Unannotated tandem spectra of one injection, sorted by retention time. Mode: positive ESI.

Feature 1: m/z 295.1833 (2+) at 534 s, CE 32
83.0608 ... 2,
84.9597 ... 3,
109.0642 ... 4,
110.0718 ... 14,
180.8902 ... 2,
190.8738 ... 7,
208.8829 ... 12,
218.8684 ... 5,
226.8939 ... 4,
236.8784 ... 15,
240.1725 ... 9,
240.6775 ... 3,
248.9062 ... 6,
249.1777 ... 61,
249.6793 ... 17,
250.8934 ... 19,
254.8896 ... 5,
259.1403 ... 4,
262.8945 ... 3,
263.1754 ... 10,
263.6774 ... 3,
268.9070 ... 9,
272.1807 ... 100,
272.6819 ... 23,
277.1601 ... 5,
281.9136 ... 6,
286.1796 ... 3,
295.1844 ... 70

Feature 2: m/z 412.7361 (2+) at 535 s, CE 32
74.0602 ... 73,
84.0444 ... 58,
140.0715 ... 30,
168.0653 ... 22,
171.0068 ... 17,
203.1014 ... 89,
231.0980 ... 47,
289.4204 ... 16,
301.1427 ... 61,
412.7382 ... 42,
465.3377 ... 34,
594.3772 ... 100

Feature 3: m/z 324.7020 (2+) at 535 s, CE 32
72.0808 ... 69,
84.0808 ... 58,
110.0720 ... 100,
156.0770 ... 69,
160.5480 ... 26,
178.6442 ... 26,
197.0851 ... 47,
202.7658 ... 24,
202.8707 ... 57,
220.8835 ... 43,
278.9424 ... 30,
296.9532 ... 33,
301.6979 ... 41,
403.8282 ... 25

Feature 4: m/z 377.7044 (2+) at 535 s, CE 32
62.6521 ... 51,
74.0601 ... 100,
84.0450 ... 49,
94.5599 ... 55,
110.0707 ... 39,
120.4233 ... 43,
138.0914 ... 80,
142.2777 ... 40,
152.1067 ... 97,
153.1109 ... 65,
156.0768 ... 57,
176.1065 ... 52,
359.6922 ... 51,
360.2559 ... 85

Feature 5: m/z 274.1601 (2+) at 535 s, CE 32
55.2810 ... 7,
110.0714 ... 62,
121.0288 ... 14,
122.0707 ... 16,
156.0765 ... 73,
160.5618 ... 7,
161.1329 ... 8,
167.0922 ... 28,
178.0602 ... 11,
195.0881 ... 40,
197.0464 ... 8,
213.0982 ... 62,
215.0571 ... 8,
220.8807 ... 7,
259.9007 ... 8,
265.1547 ... 19,
299.2003 ... 100,
300.2007 ... 18,
317.2103 ... 15,
350.8463 ... 7,
420.5777 ... 7,
464.8052 ... 8

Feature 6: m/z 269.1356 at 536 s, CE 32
58.1623 ... 16,
269.1353 ... 100

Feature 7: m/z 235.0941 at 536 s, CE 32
73.0649 ... 4,
84.9598 ... 4,
143.0832 ... 4,
179.1043 ... 6,
235.0921 ... 100

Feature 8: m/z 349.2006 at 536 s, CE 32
67.0544 ... 9,
81.0701 ... 8,
129.0698 ... 9,
143.0871 ... 7,
145.1014 ... 5,
155.0854 ... 8,
157.1016 ... 9,
167.0859 ... 8,
169.1015 ... 7,
173.0972 ... 7,
181.1018 ... 6,
185.0962 ... 18,
187.1101 ... 6,
199.1118 ... 13,
201.1282 ... 6,
203.1066 ... 6,
211.1131 ... 7,
215.1065 ... 5,
217.1240 ... 12,
229.1234 ... 6,
233.1200 ... 6,
247.1358 ... 7,
259.1484 ... 6,
277.1585 ... 12,
295.1695 ... 21,
313.1797 ... 32,
331.1905 ... 100,
349.1986 ... 57

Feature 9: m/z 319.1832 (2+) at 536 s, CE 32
84.0444 ... 11,
86.0966 ... 15,
102.0556 ... 3,
103.0547 ... 6,
107.0483 ... 4,
109.0645 ... 3,
110.0716 ... 18,
129.0681 ... 4,
131.0495 ... 8,
202.8744 ... 4,
218.8678 ... 7,
220.8838 ... 9,
264.1018 ... 8,
264.1743 ... 9,
273.1776 ... 44,
273.6788 ... 17,
287.1762 ... 13,
296.1811 ... 100,
296.6820 ... 33,
297.1873 ... 4,
301.1422 ... 3,
301.2124 ... 6,
304.9435 ... 5,
319.1824 ... 70,
322.9520 ... 5,
334.2354 ... 4,
366.0565 ... 3,
525.1524 ... 5

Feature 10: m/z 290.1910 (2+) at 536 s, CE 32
70.0287 ... 11,
87.0555 ... 44,
99.0079 ... 20,
201.1624 ... 13,
206.1548 ... 8,
210.1671 ... 12,
214.6672 ... 51,
215.1677 ... 9,
220.1520 ... 58,
220.6541 ... 18,
227.1590 ... 24,
228.6648 ... 100,
229.1661 ... 26,
237.6704 ... 34,
238.1709 ... 8,
242.6627 ... 45,
243.1605 ... 13,
249.6704 ... 9,
250.1644 ... 9,
251.6667 ... 11,
260.6717 ... 18,
336.2532 ... 13,
419.3263 ... 29,
420.3211 ... 20,
465.3304 ... 41,
466.3333 ... 9,
501.3256 ... 9,
545.3215 ... 14

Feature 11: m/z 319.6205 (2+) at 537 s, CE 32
84.0448 ... 18,
86.0963 ... 23,
103.0545 ... 7,
110.0712 ... 20,
129.0668 ... 5,
131.0502 ... 8,
202.8731 ... 9,
218.8693 ... 8,
219.8706 ... 5,
220.8846 ... 10,
222.1539 ... 6,
255.5926 ... 5,
264.1071 ... 13,
264.1692 ... 6,
273.1779 ... 50,
273.6812 ... 23,
283.0224 ... 5,
287.1765 ... 12,
296.1805 ... 100,
296.2529 ... 7,
296.6820 ... 41,
297.1867 ... 10,
301.2111 ... 8,
319.6213 ... 58,
322.9501 ... 6,
334.2333 ... 5,
366.0684 ... 5,
525.1442 ... 5

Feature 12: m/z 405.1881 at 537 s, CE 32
56.9654 ... 7,
199.1993 ... 8,
259.0700 ... 8,
286.7704 ... 8,
289.0818 ... 10,
307.0846 ... 17,
365.7144 ... 10,
369.1413 ... 22,
373.1974 ... 12,
387.1475 ... 100

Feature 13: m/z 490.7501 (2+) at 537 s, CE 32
72.0818 ... 12,
84.0815 ... 4,
86.0968 ... 5,
93.0710 ... 4,
95.0612 ... 13,
110.0715 ... 100,
110.3302 ... 4,
112.0882 ... 7,
114.1043 ... 4,
122.5643 ... 5,
136.0765 ... 8,
137.0472 ... 13,
138.0490 ... 4,
156.0767 ... 57,
156.1039 ... 5,
165.0569 ... 9,
167.0849 ... 4,
182.0822 ... 17,
201.1321 ... 4,
317.2154 ... 5,
408.2680 ... 5,
426.2812 ... 8,
444.2849 ... 75,
445.2878 ... 17,
446.3008 ... 17,
447.3151 ... 5,
472.2677 ... 19,
473.2778 ... 7

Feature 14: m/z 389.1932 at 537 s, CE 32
371.1824 ... 3,
389.1934 ... 100

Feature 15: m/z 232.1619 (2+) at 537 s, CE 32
55.0546 ... 2,
71.0858 ... 4,
84.0808 ... 16,
99.0809 ... 3,
157.1007 ... 4,
166.1046 ... 18,
166.6052 ... 3,
181.1282 ... 6,
214.1519 ... 10,
214.6515 ... 3,
223.1568 ... 100,
223.6582 ... 25,
232.1627 ... 5,
428.2796 ... 12,
429.2797 ... 2

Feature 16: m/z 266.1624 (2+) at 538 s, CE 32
55.0545 ... 3,
71.0858 ... 2,
93.0446 ... 3,
110.0713 ... 19,
128.0665 ... 4,
129.0738 ... 4,
156.0764 ... 4,
163.1048 ... 9,
167.0938 ... 6,
177.1020 ... 7,
186.1078 ... 6,
200.1036 ... 3,
211.1516 ... 4,
220.1580 ... 16,
220.6585 ... 4,
225.1506 ... 14,
225.6511 ... 6,
234.1008 ... 4,
234.1544 ... 87,
234.6562 ... 22,
237.9078 ... 4,
243.1598 ... 100,
243.6618 ... 25,
248.1524 ... 8,
257.1567 ... 42,
257.6581 ... 14,
266.1638 ... 54,
375.2654 ... 3

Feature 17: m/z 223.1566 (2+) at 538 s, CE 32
71.0855 ... 2,
84.0809 ... 10,
157.0975 ... 2,
166.1045 ... 11,
166.6051 ... 2,
181.1292 ... 3,
191.1046 ... 13,
207.0323 ... 7,
209.0112 ... 3,
214.1520 ... 8,
214.6522 ... 2,
223.1586 ... 47,
225.0429 ... 100,
225.0816 ... 2,
226.0455 ... 3,
227.0220 ... 10,
428.2809 ... 5

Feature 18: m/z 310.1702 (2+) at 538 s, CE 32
60.0815 ... 5,
79.0540 ... 5,
81.0701 ... 7,
84.0442 ... 4,
84.0808 ... 5,
85.0285 ... 100,
93.0700 ... 7,
105.0701 ... 7,
107.0855 ... 6,
110.0715 ... 26,
121.1013 ... 13,
131.0855 ... 7,
144.1022 ... 4,
149.0967 ... 8,
156.0770 ... 11,
157.0498 ... 11,
176.0823 ... 3,
221.1017 ... 7,
222.1597 ... 3,
249.0987 ... 11,
251.1281 ... 17,
266.1633 ... 4,
267.1092 ... 8,
284.1718 ... 8,
292.6912 ... 3,
299.2006 ... 15,
301.6997 ... 14,
317.2099 ... 7

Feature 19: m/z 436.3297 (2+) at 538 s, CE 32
69.0698 ... 8,
70.0654 ... 9,
72.0813 ... 16,
81.0699 ... 20,
84.0812 ... 67,
93.0694 ... 9,
95.0860 ... 8,
98.0967 ... 23,
99.0809 ... 13,
112.1122 ... 100,
119.0854 ... 8,
129.1385 ... 25,
268.2154 ... 13,
299.1976 ... 13,
301.2176 ... 21,
319.2297 ... 14,
363.2638 ... 9,
392.2415 ... 10,
404.2370 ... 8,
409.7917 ... 10,
418.3128 ... 12,
418.8082 ... 23,
419.3221 ... 13,
426.8202 ... 37,
427.3252 ... 81,
427.8243 ... 46,
535.4191 ... 19,
536.4277 ... 9

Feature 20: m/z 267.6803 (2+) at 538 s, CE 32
55.0547 ... 5,
71.0856 ... 6,
81.0700 ... 4,
84.0808 ... 11,
99.0803 ... 5,
110.0710 ... 4,
120.0807 ... 6,
200.1537 ... 10,
200.6568 ... 4,
201.6237 ... 10,
202.1252 ... 5,
218.1513 ... 6,
227.1598 ... 8,
235.6731 ... 31,
236.1739 ... 9,
238.9868 ... 4,
240.9659 ... 8,
242.1292 ... 4,
244.6786 ... 6,
249.1026 ... 4,
249.6702 ... 6,
251.1339 ... 5,
258.6754 ... 100,
259.1763 ... 29,
267.6805 ... 59,
316.2259 ... 6,
427.2963 ... 6,
445.3069 ... 5

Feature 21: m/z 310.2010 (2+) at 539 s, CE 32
60.0809 ... 4,
79.0547 ... 4,
81.0700 ... 7,
84.0809 ... 6,
85.0285 ... 73,
93.0704 ... 6,
95.0854 ... 2,
103.0390 ... 2,
105.0702 ... 5,
107.0857 ... 4,
110.0715 ... 21,
121.1015 ... 9,
129.1023 ... 3,
131.0861 ... 5,
136.0867 ... 3,
144.1019 ... 3,
147.1142 ... 3,
149.0961 ... 5,
156.0766 ... 7,
157.0498 ... 7,
251.1277 ... 14,
266.1611 ... 5,
277.2152 ... 3,
284.1709 ... 9,
292.6923 ... 4,
299.2013 ... 3,
301.6993 ... 19,
310.2017 ... 100

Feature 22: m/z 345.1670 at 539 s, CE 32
327.1562 ... 8,
345.1673 ... 100

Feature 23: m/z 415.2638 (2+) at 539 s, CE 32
81.0697 ... 58,
84.0809 ... 53,
91.3068 ... 21,
99.0814 ... 25,
99.5142 ... 19,
105.9285 ... 21,
220.3780 ... 21,
297.1868 ... 43,
316.1979 ... 19,
325.1873 ... 24,
332.2189 ... 29,
338.2305 ... 23,
347.2406 ... 27,
356.2395 ... 63,
356.7456 ... 28,
365.2461 ... 35,
365.7459 ... 22,
370.2421 ... 35,
379.2472 ... 100,
379.7441 ... 48,
388.2493 ... 55,
397.2675 ... 33,
461.3018 ... 78,
469.7492 ... 26

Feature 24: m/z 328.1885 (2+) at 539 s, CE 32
71.0854 ... 3,
91.0541 ... 6,
99.0812 ... 3,
110.0714 ... 38,
119.0491 ... 8,
136.0520 ... 3,
136.0758 ... 100,
137.0785 ... 4,
156.0768 ... 42,
156.1039 ... 3,
159.1180 ... 6,
203.1428 ... 3,
205.1231 ... 3,
273.2217 ... 3,
283.2090 ... 4,
301.1297 ... 6,
301.2148 ... 6,
305.1851 ... 10,
310.1779 ... 9,
310.6805 ... 3,
319.1424 ... 13,
319.6866 ... 6,
320.1416 ... 3,
428.2918 ... 5,
446.3008 ... 26,
447.3051 ... 5,
474.2961 ... 15,
475.3032 ... 3

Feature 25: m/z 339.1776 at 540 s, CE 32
77.0355 ... 2,
85.0838 ... 2,
110.0713 ... 8,
157.0725 ... 2,
159.0867 ... 2,
198.2020 ... 2,
202.8748 ... 3,
213.0988 ... 3,
299.1983 ... 3,
339.1785 ... 100

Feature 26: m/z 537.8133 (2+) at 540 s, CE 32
84.0807 ... 22,
86.0967 ... 16,
87.0551 ... 7,
110.0714 ... 26,
129.1020 ... 17,
196.1689 ... 5,
229.1199 ... 7,
246.1441 ... 6,
316.2250 ... 12,
338.2345 ... 6,
359.2206 ... 6,
426.2767 ... 7,
444.2862 ... 47,
445.2854 ... 8,
463.7570 ... 7,
472.2693 ... 7,
472.7602 ... 9,
476.2860 ... 14,
481.2680 ... 6,
493.2790 ... 10,
494.2879 ... 46,
515.2975 ... 5,
519.3378 ... 6,
520.2941 ... 9,
529.2919 ... 7,
537.8141 ... 100,
600.3378 ... 5,
829.4719 ... 8

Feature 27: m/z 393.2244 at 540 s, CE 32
375.2142 ... 18,
393.2249 ... 100

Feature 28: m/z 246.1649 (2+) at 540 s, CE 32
70.0653 ... 9,
71.0856 ... 7,
87.0794 ... 3,
99.0801 ... 5,
112.0869 ... 6,
114.1026 ... 9,
132.0796 ... 4,
133.0857 ... 5,
138.0787 ... 4,
149.1069 ... 4,
157.1018 ... 2,
158.1130 ... 3,
171.1028 ... 5,
175.1185 ... 6,
180.1074 ... 22,
180.6080 ... 4,
183.9118 ... 2,
188.1442 ... 4,
195.1315 ... 7,
216.1459 ... 2,
228.1544 ... 14,
228.6566 ... 3,
237.1597 ... 100,
237.6610 ... 26,
246.1651 ... 25,
317.2124 ... 2

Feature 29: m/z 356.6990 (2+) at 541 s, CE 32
86.0966 ... 21,
91.0544 ... 10,
110.0711 ... 51,
134.1175 ... 11,
136.0759 ... 100,
159.1167 ... 10,
165.0571 ... 16,
167.0927 ... 13,
172.6093 ... 10,
182.0806 ... 23,
195.0878 ... 29,
216.1454 ... 13,
319.2287 ... 15,
324.6916 ... 14,
338.6898 ... 25,
339.1865 ... 11,
376.1627 ... 22,
428.2918 ... 24,
456.2859 ... 19,
513.3092 ... 12,
637.3600 ... 39

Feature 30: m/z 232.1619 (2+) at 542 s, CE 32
71.0857 ... 4,
81.0707 ... 3,
84.0808 ... 14,
85.0283 ... 10,
99.0802 ... 4,
100.1121 ... 3,
118.0741 ... 3,
131.0866 ... 4,
132.0900 ... 4,
143.0713 ... 10,
145.1028 ... 4,
166.1055 ... 12,
169.1014 ... 4,
170.1045 ... 8,
171.1166 ... 4,
172.1211 ... 12,
173.0496 ... 6,
174.1284 ... 4,
181.1283 ... 5,
183.9124 ... 10,
186.1360 ... 8,
196.1201 ... 7,
201.0442 ... 8,
214.1262 ... 15,
217.9568 ... 6,
223.1567 ... 100,
223.6586 ... 22,
428.2813 ... 10

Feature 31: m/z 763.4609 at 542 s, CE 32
86.0965 ... 3,
110.0710 ... 3,
331.1745 ... 4,
357.1914 ... 3,
375.2090 ... 14,
393.2244 ... 100

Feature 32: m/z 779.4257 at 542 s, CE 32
329.1423 ... 8,
337.1461 ... 3,
347.1530 ... 23,
355.1583 ... 9,
365.1645 ... 3,
373.1685 ... 10,
391.1791 ... 28,
409.1898 ... 100

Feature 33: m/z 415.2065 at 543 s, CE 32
353.1743 ... 2,
371.1798 ... 1,
397.1986 ... 2,
415.2066 ... 100

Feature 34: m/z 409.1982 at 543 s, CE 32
56.9649 ... 2,
153.0220 ... 3,
165.0231 ... 4,
167.0374 ... 2,
209.0497 ... 3,
221.0862 ... 4,
229.0896 ... 5,
285.1182 ... 2,
311.1319 ... 9,
329.1424 ... 29,
337.1451 ... 10,
347.1531 ... 77,
355.1588 ... 30,
365.1660 ... 10,
373.1690 ... 34,
391.1794 ... 100

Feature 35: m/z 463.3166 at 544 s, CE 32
81.0702 ... 2,
84.0445 ... 1,
84.0809 ... 23,
86.0968 ... 4,
99.0806 ... 1,
101.1071 ... 3,
108.0812 ... 2,
110.0718 ... 3,
115.8371 ... 1,
129.1022 ... 1,
130.0872 ... 1,
162.1290 ... 1,
176.1446 ... 1,
179.1549 ... 2,
192.1407 ... 1,
193.1703 ... 3,
220.1362 ... 2,
237.1595 ... 3,
316.2292 ... 2,
320.2269 ... 2,
334.2392 ... 9,
365.2475 ... 2,
402.3017 ... 1,
418.2941 ... 12,
419.3266 ... 9,
445.3117 ... 3,
446.2929 ... 1,
463.3202 ... 100

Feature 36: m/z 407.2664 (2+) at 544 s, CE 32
72.9373 ... 6,
81.0702 ... 29,
84.0809 ... 9,
99.0807 ... 19,
189.0379 ... 4,
213.0315 ... 4,
299.2000 ... 18,
300.2019 ... 4,
317.2151 ... 5,
318.2118 ... 4,
327.1049 ... 18,
335.1302 ... 9,
339.2370 ... 5,
345.1156 ... 57,
348.2447 ... 11,
353.1182 ... 12,
357.2502 ... 9,
363.1270 ... 100,
363.2293 ... 14,
366.2501 ... 4,
371.1321 ... 58,
371.2451 ... 7,
380.2528 ... 11,
389.1427 ... 81,
389.2577 ... 9,
398.2676 ... 5,
461.2980 ... 17,
463.3153 ... 5

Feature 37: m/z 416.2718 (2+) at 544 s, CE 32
67.3629 ... 14,
81.0702 ... 100,
84.0802 ... 41,
95.0856 ... 15,
99.0803 ... 67,
143.0862 ... 15,
147.1139 ... 12,
299.1987 ... 55,
339.2321 ... 23,
348.2400 ... 40,
348.7414 ... 18,
349.2309 ... 22,
357.2445 ... 31,
363.2238 ... 25,
366.2507 ... 28,
371.7446 ... 17,
380.2470 ... 41,
388.7486 ... 17,
389.2562 ... 27,
461.3026 ... 63,
463.3036 ... 25

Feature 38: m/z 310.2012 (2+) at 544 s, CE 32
60.0809 ... 4,
62.8153 ... 2,
79.0542 ... 4,
81.0694 ... 4,
84.0807 ... 2,
85.0285 ... 94,
93.0697 ... 5,
110.0712 ... 4,
121.1008 ... 11,
131.0856 ... 3,
144.1026 ... 3,
149.0952 ... 9,
157.0488 ... 9,
206.8671 ... 3,
208.8810 ... 2,
251.1281 ... 15,
263.9006 ... 2,
264.8741 ... 2,
294.1409 ... 2,
296.9173 ... 3,
310.2025 ... 100,
403.0358 ... 2

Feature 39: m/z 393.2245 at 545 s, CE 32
375.2138 ... 19,
393.2248 ... 100

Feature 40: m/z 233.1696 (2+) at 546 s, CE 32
55.0545 ... 3,
84.0809 ... 11,
95.0852 ... 2,
118.0759 ... 2,
119.0842 ... 2,
131.1198 ... 2,
153.1146 ... 8,
167.1121 ... 14,
187.1279 ... 2,
201.1629 ... 5,
202.1698 ... 3,
210.1671 ... 37,
210.6690 ... 7,
215.1593 ... 28,
215.6612 ... 6,
224.1645 ... 100,
224.6661 ... 25,
233.1683 ... 2,
402.3026 ... 5

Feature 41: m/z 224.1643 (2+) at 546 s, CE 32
55.0545 ... 4,
69.0701 ... 3,
71.0852 ... 2,
84.0809 ... 16,
95.0857 ... 6,
118.0755 ... 2,
144.1097 ... 6,
153.1150 ... 6,
161.1108 ... 3,
167.1121 ... 27,
167.6139 ... 5,
174.1214 ... 4,
180.1206 ... 5,
187.1283 ... 5,
192.1558 ... 3,
194.1359 ... 2,
201.1623 ... 9,
202.1687 ... 2,
210.1673 ... 22,
210.6687 ... 4,
215.1595 ... 57,
215.6612 ... 15,
224.1648 ... 100,
226.0436 ... 24,
227.0399 ... 3,
228.0231 ... 2,
335.2360 ... 3,
402.2990 ... 4

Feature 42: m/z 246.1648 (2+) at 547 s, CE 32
55.0549 ... 3,
70.0653 ... 9,
71.0857 ... 6,
83.0859 ... 3,
87.0794 ... 3,
99.0807 ... 4,
112.0874 ... 5,
114.1028 ... 13,
132.0803 ... 4,
133.0866 ... 5,
138.0804 ... 4,
171.1026 ... 3,
175.1189 ... 5,
180.1072 ... 19,
183.9121 ... 17,
187.1152 ... 7,
188.1452 ... 3,
195.1303 ... 7,
199.9426 ... 6,
201.9253 ... 3,
213.9589 ... 5,
217.9546 ... 6,
228.1539 ... 13,
228.6565 ... 3,
231.9704 ... 4,
237.1599 ... 100,
237.6611 ... 25,
246.1664 ... 26

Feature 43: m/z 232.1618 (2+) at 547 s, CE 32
55.0547 ... 25,
81.0702 ... 5,
83.0857 ... 39,
84.0807 ... 41,
85.0287 ... 11,
86.0961 ... 8,
131.0857 ... 7,
143.0688 ... 18,
153.1149 ... 7,
167.1131 ... 9,
173.0496 ... 6,
173.1125 ... 48,
173.6155 ... 8,
174.1288 ... 6,
183.9123 ... 14,
201.0435 ... 11,
201.1604 ... 7,
210.1669 ... 32,
214.1532 ... 18,
215.1613 ... 27,
217.9539 ... 7,
219.0287 ... 8,
223.1566 ... 11,
224.1646 ... 100,
234.1496 ... 13,
319.2395 ... 9,
363.2293 ... 13,
402.2996 ... 8

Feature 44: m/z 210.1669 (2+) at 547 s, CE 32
55.0546 ... 8,
71.0856 ... 5,
81.0698 ... 3,
83.0855 ... 3,
84.0808 ... 23,
86.0959 ... 3,
96.0806 ... 3,
99.0803 ... 4,
118.0756 ... 7,
119.0844 ... 9,
130.0862 ... 6,
131.1199 ... 4,
133.1008 ... 3,
147.1142 ... 4,
153.1145 ... 30,
153.6166 ... 6,
159.1149 ... 7,
176.1410 ... 4,
201.1624 ... 8,
210.1672 ... 100,
288.1939 ... 5,
320.2267 ... 3,
330.2413 ... 4,
337.2499 ... 2,
346.2366 ... 3,
384.2885 ... 3,
402.3011 ... 31,
403.3025 ... 8

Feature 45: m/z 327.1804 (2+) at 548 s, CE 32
91.0544 ... 11,
98.9840 ... 9,
107.0487 ... 4,
110.0714 ... 45,
119.0491 ... 15,
123.0435 ... 5,
136.0518 ... 4,
136.0757 ... 100,
137.0782 ... 6,
147.0441 ... 13,
156.0768 ... 69,
185.0957 ... 4,
281.1863 ... 4,
299.2000 ... 33,
300.2066 ... 4,
301.1289 ... 18,
302.1176 ... 8,
304.1785 ... 7,
309.1686 ... 6,
309.6681 ... 4,
317.2083 ... 18,
318.1706 ... 29,
318.6779 ... 11,
319.1400 ... 26,
426.2776 ... 12,
444.2933 ... 4,
472.2802 ... 32,
473.2794 ... 8

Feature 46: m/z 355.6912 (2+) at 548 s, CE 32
86.0966 ... 18,
91.0544 ... 12,
110.0712 ... 98,
122.0716 ... 28,
136.0755 ... 100,
150.0671 ... 16,
165.0547 ... 31,
167.0927 ... 42,
178.0617 ... 43,
182.0816 ... 40,
185.0973 ... 13,
195.0883 ... 75,
242.1499 ... 13,
261.0241 ... 15,
281.1918 ... 17,
299.2013 ... 93,
300.2043 ... 12,
317.2114 ... 28,
318.1755 ... 15,
319.1425 ... 19,
323.6865 ... 17,
337.6878 ... 17,
346.6833 ... 43,
376.1628 ... 36,
426.2760 ... 20,
511.2895 ... 31,
512.2942 ... 12,
635.3304 ... 13

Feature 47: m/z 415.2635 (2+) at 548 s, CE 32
67.0542 ... 16,
81.0697 ... 37,
84.0805 ... 68,
86.0966 ... 19,
95.0856 ... 40,
99.0805 ... 17,
105.3132 ... 17,
213.1257 ... 19,
297.1853 ... 32,
302.7987 ... 16,
315.1938 ... 40,
332.2183 ... 16,
347.2344 ... 54,
356.2413 ... 66,
365.2427 ... 59,
365.7473 ... 17,
370.2381 ... 41,
376.6017 ... 17,
379.2433 ... 76,
379.7434 ... 36,
388.2490 ... 86,
388.7560 ... 35,
394.1731 ... 25,
397.2567 ... 57,
397.7542 ... 22,
443.2908 ... 20,
461.3017 ... 100,
479.3151 ... 24

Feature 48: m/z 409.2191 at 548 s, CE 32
84.0812 ... 1,
281.1413 ... 1,
329.1441 ... 1,
347.1519 ... 2,
358.2691 ... 1,
373.1632 ... 1,
391.1850 ... 3,
409.2199 ... 100

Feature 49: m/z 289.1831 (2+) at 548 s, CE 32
70.0291 ... 15,
84.0812 ... 18,
87.0551 ... 55,
88.0400 ... 18,
99.0074 ... 25,
134.0450 ... 28,
177.6133 ... 22,
186.6174 ... 23,
187.1143 ... 16,
210.1384 ... 26,
218.6514 ... 100,
219.1515 ... 22,
227.6575 ... 61,
228.1588 ... 15,
231.1440 ... 46,
231.6440 ... 20,
232.6525 ... 21,
234.1494 ... 16,
236.6629 ... 32,
242.9268 ... 15,
250.6618 ... 26,
259.6654 ... 34,
261.0438 ... 14,
271.1650 ... 15,
275.0598 ... 18,
400.2857 ... 18,
417.3104 ... 31,
463.3140 ... 49

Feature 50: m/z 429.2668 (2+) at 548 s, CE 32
81.0694 ... 18,
84.0810 ... 30,
95.0851 ... 23,
98.0153 ... 14,
114.1028 ... 100,
127.8378 ... 17,
162.1294 ... 17,
200.1174 ... 20,
213.1319 ... 17,
216.1230 ... 21,
297.1880 ... 39,
302.7634 ... 28,
315.1931 ... 22,
371.2523 ... 22,
380.2569 ... 23,
380.7512 ... 25,
384.0151 ... 18,
386.2639 ... 21,
398.2638 ... 23,
402.2526 ... 42,
404.2772 ... 20,
411.2623 ... 64,
411.7652 ... 29,
420.2679 ... 70,
420.7677 ... 32,
445.3200 ... 68,
463.3282 ... 42

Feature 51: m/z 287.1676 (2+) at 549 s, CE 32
56.0498 ... 13,
74.0600 ... 40,
91.0545 ... 13,
102.0551 ... 22,
117.0700 ... 21,
120.0656 ... 18,
129.0703 ... 23,
131.0854 ... 25,
143.0859 ... 16,
145.1022 ... 19,
147.0809 ... 15,
149.0966 ... 14,
157.1034 ... 12,
173.0975 ... 16,
209.1313 ... 12,
218.8714 ... 20,
220.8837 ... 24,
223.1471 ... 15,
227.1439 ... 22,
241.1584 ... 33,
255.1571 ... 26,
259.1706 ... 20,
269.1549 ... 81,
269.6539 ... 13,
278.1626 ... 100,
278.6643 ... 29,
408.2682 ... 20,
436.2592 ... 25

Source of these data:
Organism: Homo sapiens
MS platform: Thermo Q Exactive HF-X Orbitrap
Study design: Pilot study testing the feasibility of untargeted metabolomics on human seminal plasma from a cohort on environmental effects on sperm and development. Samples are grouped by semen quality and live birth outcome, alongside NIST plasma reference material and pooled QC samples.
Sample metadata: material: seminal plasma; clinical group: normal semen quality; birth outcome: Live birth; seminal quality: NSQ
Study: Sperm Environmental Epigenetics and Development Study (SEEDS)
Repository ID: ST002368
